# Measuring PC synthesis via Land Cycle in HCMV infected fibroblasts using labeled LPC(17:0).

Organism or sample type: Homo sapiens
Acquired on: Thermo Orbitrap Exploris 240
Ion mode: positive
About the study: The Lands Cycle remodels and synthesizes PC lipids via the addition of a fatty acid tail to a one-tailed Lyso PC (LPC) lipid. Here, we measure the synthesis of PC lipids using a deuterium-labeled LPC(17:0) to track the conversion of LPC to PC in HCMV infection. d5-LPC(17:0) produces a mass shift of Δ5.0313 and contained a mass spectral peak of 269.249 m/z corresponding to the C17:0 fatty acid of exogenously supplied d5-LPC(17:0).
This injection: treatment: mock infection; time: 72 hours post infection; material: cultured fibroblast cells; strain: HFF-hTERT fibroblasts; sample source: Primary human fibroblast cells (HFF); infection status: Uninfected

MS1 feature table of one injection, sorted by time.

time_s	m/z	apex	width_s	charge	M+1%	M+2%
88	566.582	1.0e5	8	-	-	-
88	1030.250	1.0e5	7	-	-	-
88	580.559	9.8e4	21	-	-	-
88	854.377	9.6e4	8	-	-	-
88	1344.006	9.5e4	9	-	-	-
88	504.629	9.5e4	12	-	-	-
88	928.309	9.3e4	9	-	-	-
88	680.501	9.1e4	11	-	-	-
88	852.354	8.6e4	12	1	52	-
88	1046.224	8.3e4	10	-	-	-
88	808.473	8.3e4	9	-	-	-
88	806.403	8.3e4	7	-	-	-
88	756.431	8.1e4	12	-	-	-
88	805.440	7.8e4	11	-	-	-
88	1166.134	7.7e4	9	-	-	-
88	508.623	7.5e4	12	-	-	-
88	1361.977	7.4e4	9	-	-	-
88	800.484	7.3e4	8	-	-	-
88	1346.003	7.1e4	7	-	-	-
88	789.612	7.0e4	10	-	-	-
88	568.579	6.8e4	7	-	-	-
88	980.279	6.5e4	6	-	-	-
88	1052.215	5.9e4	14	-	-	-
88	936.297	5.9e4	10	-	-	-
88	450.665	5.8e4	16	-	-	-
88	1044.226	5.3e4	8	-	-	-
88	684.496	5.2e4	12	-	-	-
88	795.529	5.0e4	10	-	-	-
88	984.271	4.9e4	8	-	-	-
88	676.482	4.8e4	14	-	-	-
88	761.731	4.8e4	7	-	-	-
88	1104.183	4.7e4	7	-	-	-
88	1325.146	4.6e4	4	-	-	-
88	1355.024	4.5e4	6	-	-	-
89	812.392	2.3e5	11	1	25	-
89	1048.221	1.5e5	6	-	-	-
89	818.384	1.4e5	12	-	-	-
89	994.256	1.2e5	7	-	-	-
89	806.476	1.1e5	10	-	-	-
89	870.350	1.0e5	9	-	-	-
89	799.523	9.8e4	14	-	-	-
89	797.526	9.6e4	8	-	-	-
89	773.639	9.6e4	7	-	-	-
89	794.568	9.0e4	9	-	-	-
89	1359.981	8.9e4	9	-	-	-
89	934.300	8.8e4	10	-	-	-
89	388.712	8.5e4	11	-	-	-
89	822.377	7.9e4	10	-	-	-
89	1164.137	7.9e4	5	-	-	-
89	823.375	7.2e4	9	-	-	-
89	582.556	7.2e4	16	-	-	-
89	996.253	7.1e4	7	-	-	-
89	700.470	7.0e4	15	-	-	-
89	784.510	6.8e4	10	-	-	-
89	462.645	6.6e4	31	-	-	-
89	1000.245	5.5e4	11	-	-	-
89	813.500	5.4e4	30	-	-	-
89	1327.142	4.6e4	3	-	-	-
89	1108.177	4.4e4	4	-	-	-
90	1357.984	1.4e5	6	-	-	-
90	1008.233	1.3e5	12	-	-	-
90	804.478	1.3e5	10	-	-	-
90	638.517	1.3e5	13	-	-	-
90	335.106	1.0e5	16	-	-	-
90	1353.990	9.8e4	10	-	-	-
90	1050.218	9.6e4	10	-	-	-
90	872.348	9.1e4	11	-	-	-
90	876.342	7.6e4	7	-	-	-
90	1351.993	7.1e4	9	-	-	-
90	824.373	6.6e4	12	-	-	-
90	1415.942	6.6e4	5	-	-	-
90	1348.072	5.8e4	4	-	-	-
90	1124.150	5.6e4	10	-	-	-
90	1060.201	5.5e4	13	-	-	-
90	810.470	5.4e4	8	-	-	-
90	796.565	5.3e4	13	-	-	-
90	850.357	5.2e4	6	-	-	-
90	1130.141	5.1e4	5	-	-	-
90	816.458	5.0e4	12	-	-	-
90	1168.132	4.8e4	7	-	-	-
90	878.338	4.7e4	7	-	-	-
90	1106.179	4.4e4	5	-	-	-
91	828.367	2.6e5	20	1	29	-
91	826.369	1.2e5	24	-	-	-
91	823.411	1.2e5	15	-	-	-
91	820.380	1.1e5	8	-	-	-
91	1355.987	1.1e5	9	-	-	-
91	813.428	1.1e5	12	-	-	-
91	698.473	1.0e5	16	-	-	-
91	948.278	1.0e5	11	-	-	-
91	1385.938	1.0e5	12	-	-	-
91	801.520	8.8e4	12	-	-	-
91	1182.109	8.0e4	9	-	-	-
91	944.283	7.6e4	7	-	-	-
91	578.562	7.4e4	13	-	-	-
91	851.356	7.3e4	8	-	-	-
91	1379.948	6.8e4	9	-	-	-
91	390.709	6.1e4	16	-	-	-
91	1351.030	5.6e4	10	-	-	-
91	803.517	5.3e4	11	-	-	-
91	868.353	4.9e4	7	-	-	-
91	584.553	4.7e4	16	-	-	-
91	1373.957	1.3e5	8	-	-	-
91	1371.961	1.2e5	11	-	-	-
91	825.408	1.2e5	17	-	-	-
91	1367.967	9.2e4	9	-	-	-
91	874.345	8.9e4	10	-	-	-
91	1068.190	8.0e4	13	-	-	-
91	829.402	7.8e4	16	-	-	-
91	636.520	7.6e4	18	-	-	-
91	950.275	7.3e4	14	-	-	-
91	642.511	7.2e4	14	-	-	-
91	792.571	6.9e4	9	-	-	-
91	840.347	6.4e4	15	-	-	-
91	892.316	6.4e4	12	-	-	-
91	694.479	5.4e4	18	-	-	-
91	817.494	5.4e4	14	-	-	-
91	810.542	5.4e4	10	-	-	-
91	1120.157	5.3e4	8	-	-	-
91	831.362	5.1e4	12	-	-	-
91	1200.080	4.7e4	10	-	-	-
91	770.408	4.4e4	21	-	-	-
91	1381.944	4.3e4	15	-	-	-
92	832.361	2.5e5	19	-	-	-
92	1004.239	1.3e5	13	-	-	-
92	890.319	1.2e5	10	-	-	-
92	1080.169	1.1e5	12	-	-	-
92	1387.935	1.0e5	13	-	-	-
92	820.453	1.0e5	11	-	-	-
92	1002.242	7.3e4	8	-	-	-
92	1010.230	7.0e4	11	-	-	-
92	815.497	6.8e4	12	-	-	-
92	1014.223	6.5e4	6	-	-	-
92	886.324	6.4e4	12	-	-	-
92	1367.005	6.1e4	8	-	-	-
92	1393.925	5.9e4	13	-	-	-
92	521.172	5.8e4	13	-	-	-
92	821.414	5.6e4	16	-	-	-
92	1198.083	5.2e4	11	-	-	-
92	524.597	5.1e4	31	-	-	-
92	614.504	4.5e4	27	-	-	-
92	677.480	4.5e4	7	-	-	-
92	894.313	4.3e4	7	-	-	-
92	685.284	4.3e4	25	-	-	-
93	834.358	1.5e5	20	-	-	-
93	1006.236	1.2e5	14	-	-	-
93	964.251	1.1e5	17	-	-	-
93	640.514	1.1e5	14	-	-	-
93	1022.210	1.0e5	22	-	-	-
93	888.322	1.0e5	14	-	-	-
93	1024.207	1.0e5	17	-	-	-
93	1064.195	9.8e4	15	-	-	-
93	1020.213	9.7e4	21	-	-	-
93	838.351	9.4e4	11	-	-	-
93	522.600	8.7e4	32	-	-	-
93	520.603	8.4e4	29	-	-	-
93	906.293	8.4e4	15	-	-	-
93	946.281	8.3e4	12	-	-	-
93	1138.127	7.7e4	9	-	-	-
93	966.249	7.5e4	14	-	-	-
93	818.455	7.3e4	14	-	-	-
93	1391.929	7.2e4	13	-	-	-
93	712.450	6.9e4	21	-	-	-
93	1012.227	6.9e4	7	-	-	-
93	1140.125	6.7e4	6	-	-	-
93	824.447	6.6e4	14	-	-	-
93	1365.970	6.3e4	9	-	-	-
93	1377.951	6.3e4	8	-	-	-
93	406.683	6.2e4	35	-	-	-
93	954.268	5.4e4	7	-	-	-
93	1016.220	5.4e4	10	-	-	-
93	1196.086	5.2e4	19	-	-	-
93	1384.976	4.9e4	6	-	-	-
93	1126.147	4.7e4	7	-	-	-
93	831.471	4.6e4	19	-	-	-
93	935.272	4.6e4	8	-	-	-
93	1395.922	4.6e4	12	-	-	-
93	847.336	4.5e4	7	-	-	-
93	819.491	4.4e4	16	-	-	-
94	367.132	1.4e5	20	-	-	-
94	1369.964	1.0e5	9	-	-	-
94	231.035	9.7e4	27	-	-	-
94	822.450	9.1e4	12	-	-	-
94	842.343	9.0e4	19	-	-	-
94	654.491	8.9e4	27	-	-	-
94	1375.955	7.6e4	17	-	-	-
94	867.329	6.9e4	8	-	-	-
94	1018.216	6.9e4	10	-	-	-
94	866.331	6.8e4	7	-	-	-
94	902.299	6.6e4	16	1	51	-
94	836.426	6.5e4	9	-	-	-
94	728.424	6.4e4	21	-	-	-
94	598.530	6.3e4	32	-	-	-
94	788.379	6.1e4	12	-	-	-
94	1369.002	6.1e4	7	-	-	-
94	1078.172	6.0e4	16	-	-	-
94	754.434	5.6e4	12	-	-	-
94	536.577	5.4e4	31	-	-	-
94	1156.098	5.4e4	17	-	-	-
94	774.402	5.4e4	12	-	-	-
94	1136.131	5.1e4	21	-	-	-
94	878.312	4.7e4	10	-	-	-
94	1142.121	4.7e4	16	-	-	-
94	1184.105	4.5e4	10	-	-	-
94	874.318	4.5e4	6	-	-	-
94	245.138	4.4e4	7	-	-	-
95	830.364	2.8e5	16	-	-	-
95	850.332	1.2e5	21	-	-	-
95	353.222	1.1e5	21	-	-	-
95	827.406	9.9e4	24	-	-	-
95	1403.909	9.4e4	16	-	-	-
95	1389.932	9.4e4	10	-	-	-
95	1066.192	9.0e4	12	-	-	-
95	841.382	8.1e4	21	-	-	-
95	836.354	7.5e4	25	-	-	-
95	714.447	7.5e4	32	-	-	-
95	1405.905	7.0e4	17	-	-	-
95	1383.940	6.9e4	16	-	-	-
95	980.226	6.6e4	25	-	-	-
95	876.315	5.6e4	7	-	-	-
95	1399.915	5.4e4	16	-	-	-
95	875.316	5.4e4	16	-	-	-
95	217.019	5.3e4	28	-	-	-
95	838.424	5.2e4	20	-	-	-
95	952.272	5.1e4	14	-	-	-
95	674.459	4.8e4	25	-	-	-
95	859.342	4.8e4	7	-	-	-
95	848.334	1.7e5	30	-	-	-
95	1154.101	5.2e4	17	-	-	-
95	1084.164	5.1e4	12	-	-	-
95	658.485	5.1e4	21	-	-	-
95	1214.057	4.4e4	7	-	-	-
95	840.421	4.4e4	15	-	-	-
95	402.689	4.4e4	16	-	-	-
96	273.167	1.5e5	13	-	-	-
96	356.279	1.3e5	16	-	-	-
96	215.125	1.1e5	14	-	-	-
96	1401.912	7.5e4	21	-	-	-
96	839.349	5.3e4	13	-	-	-
96	868.328	5.3e4	13	-	-	-
96	1034.190	4.9e4	24	-	-	-
96	1028.201	4.7e4	16	-	-	-
96	970.242	4.6e4	12	-	-	-
96	1160.093	4.4e4	12	-	-	-
97	844.340	1.6e5	24	-	-	-
97	1036.187	7.7e4	19	-	-	-
97	1026.205	7.0e4	23	-	-	-
97	1407.902	6.5e4	14	-	-	-
97	464.642	6.3e4	34	-	-	-
97	716.444	5.5e4	22	-	-	-
97	540.571	5.5e4	29	-	-	-
97	908.290	5.3e4	16	-	-	-
97	1409.899	4.7e4	14	-	-	-
97	1212.060	4.3e4	16	-	-	-
98	846.337	2.0e5	22	-	-	-
98	962.254	1.0e5	18	-	-	-
98	397.141	9.1e4	22	-	-	-
98	730.421	7.9e4	23	-	-	-
98	656.488	7.8e4	25	-	-	-
98	904.296	7.5e4	21	-	-	-
98	670.465	6.7e4	20	-	-	-
98	672.462	6.6e4	19	-	-	-
98	1082.167	6.3e4	24	-	-	-
98	843.379	6.2e4	26	-	-	-
98	478.618	6.0e4	16	-	-	-
98	920.270	6.0e4	23	-	-	-
98	1096.144	5.7e4	26	-	-	-
98	858.317	5.4e4	27	-	-	-
98	480.616	5.2e4	29	-	-	-
98	922.267	5.0e4	17	-	-	-
98	1056.155	4.9e4	17	-	-	-
98	1170.075	4.8e4	13	-	-	-
98	1421.880	4.7e4	18	-	-	-
98	732.418	4.6e4	21	-	-	-
98	976.232	4.6e4	21	-	-	-
99	520.169	1.6e5	21	-	-	-
99	862.311	1.3e5	22	-	-	-
99	233.078	9.0e4	16	-	-	-
99	331.209	7.4e4	13	-	-	-
99	852.329	6.7e4	21	-	-	-
99	538.574	6.4e4	35	-	-	-
99	960.257	5.2e4	19	-	-	-
99	1437.853	4.3e4	9	-	-	-
99	998.197	4.3e4	17	-	-	-
100	379.131	9.6e4	22	-	-	-
100	404.686	7.4e4	33	-	-	-
100	596.533	7.3e4	31	-	-	-
100	978.229	5.7e4	16	-	-	-
100	1423.876	5.0e4	12	-	-	-
100	866.305	8.5e4	20	-	-	-
100	1038.184	8.1e4	19	-	-	-
100	854.325	4.4e4	16	-	-	-
101	652.494	6.1e4	35	-	-	-
101	428.322	5.6e4	26	-	-	-
101	786.382	4.9e4	17	-	-	-
101	668.468	4.7e4	26	-	-	-
101	982.223	4.3e4	21	-	-	-
102	429.240	5.2e4	23	-	-	-
102	876.288	5.1e4	21	-	-	-
102	1098.140	4.9e4	24	-	-	-
102	1042.179	4.6e4	21	-	-	-
102	868.302	4.5e4	22	-	-	-
102	859.353	4.5e4	21	-	-	-
103	266.173	9.9e4	16	-	-	-
103	389.251	9.2e4	12	-	-	-
103	439.188	7.1e4	22	-	-	-
103	431.095	6.8e4	27	-	-	-
103	346.974	4.6e4	22	-	-	-
103	225.110	4.3e4	19	-	-	-
104	384.296	1.3e5	17	1	27	-
104	878.285	8.2e4	12	-	-	-
104	213.025	5.8e4	17	-	-	-
104	857.356	5.1e4	23	-	-	-
104	245.051	5.0e4	17	-	-	-
104	612.507	4.4e4	30	-	-	-
105	367.269	1.9e5	23	-	-	-
105	250.178	1.1e5	14	-	-	-
105	226.180	5.6e4	25	-	-	-
105	309.227	4.7e4	24	-	-	-
105	856.321	4.3e4	12	-	-	-
105	447.293	2.5e5	10	1	24	-
105	463.267	2.3e5	9	-	-	-
105	282.204	1.4e5	15	-	-	-
105	298.178	1.3e5	13	-	-	-
105	864.308	1.1e5	24	-	-	-
105	860.314	9.3e4	23	-	-	-
105	282.146	6.3e4	14	-	-	-
105	839.385	6.2e4	25	-	-	-
105	880.282	5.6e4	24	-	-	-
105	1054.158	5.3e4	17	-	-	-
106	1040.181	6.2e4	26	-	-	-
106	1052.161	5.1e4	18	-	-	-
106	351.099	4.8e4	24	-	-	-
108	368.272	4.5e4	24	-	-	-
109	261.110	1.2e5	12	-	-	-
109	266.152	5.8e4	12	-	-	-
109	521.309	1.7e5	10	-	-	-
109	420.660	5.3e4	32	-	-	-
109	415.152	5.2e4	26	-	-	-
110	505.335	1.3e5	18	-	-	-
111	457.199	6.4e4	20	-	-	-
113	440.212	3.4e5	7	1	33	-
113	444.343	7.2e4	19	-	-	-
114	467.074	7.1e4	12	-	-	-
114	451.100	6.2e4	24	-	-	-
114	274.274	1.8e5	4	-	-	-
114	505.199	8.7e4	26	-	-	-
115	366.264	1.4e5	6	-	-	-
115	484.269	1.2e5	6	-	-	-
115	333.146	1.1e5	4	-	-	-
115	277.180	9.6e4	7	-	-	-
115	311.185	7.3e4	6	-	-	-
115	349.141	4.5e4	8	-	-	-
116	489.224	7.8e4	7	-	-	-
116	686.321	4.6e4	5	-	-	-
117	327.141	4.2e5	23	-	-	-
117	429.118	2.5e5	25	-	-	-
117	544.405	1.2e5	29	-	-	-
117	426.314	1.2e5	28	-	-	-
117	605.327	6.7e4	19	1	56	-
117	594.535	6.0e4	35	-	-	-
117	700.252	5.4e4	27	-	-	-
117	498.364	4.6e4	14	-	-	-
118	818.358	1.5e5	26	-	-	-
118	281.102	6.9e4	22	-	-	-
119	341.196	3.3e5	12	-	-	-
119	285.133	2.5e5	16	1	15	-
119	460.214	1.2e5	11	-	-	-
119	397.258	9.7e4	13	-	-	-
119	484.288	9.7e4	12	-	-	-
119	218.154	7.3e4	21	-	-	-
119	504.221	7.1e4	6	-	-	-
119	483.292	5.6e4	7	-	-	-
119	498.379	4.7e4	19	-	-	-
119	419.240	3.2e5	33	1	27	-
119	483.353	2.8e5	28	1	29	-
119	439.285	2.2e5	4	-	-	-
119	323.185	1.8e5	12	1	32	-
119	414.285	1.5e5	15	1	23	-
119	505.218	1.3e5	9	-	-	-
119	446.145	9.4e4	21	-	-	-
119	327.008	6.8e4	7	-	-	-
119	506.338	5.8e4	12	-	-	-
119	329.005	5.6e4	20	-	-	-
119	563.376	5.5e4	12	-	-	-
119	544.386	5.1e4	30	-	-	-
119	603.450	4.7e4	6	-	-	-
119	823.314	4.3e4	16	-	-	-
120	486.364	1.1e5	30	-	-	-
120	819.362	8.6e4	21	-	-	-
120	430.121	8.0e4	24	-	-	-
121	328.145	8.5e4	16	-	-	-
121	706.306	4.7e4	23	-	-	-
122	342.199	7.1e4	7	-	-	-
122	413.217	5.6e4	10	-	-	-
123	541.394	2.9e5	24	-	-	-
124	385.092	1.4e5	28	1	20	-
124	219.174	4.5e4	31	-	-	-
124	324.736	4.4e4	15	-	-	-
125	602.447	9.0e4	22	-	-	-
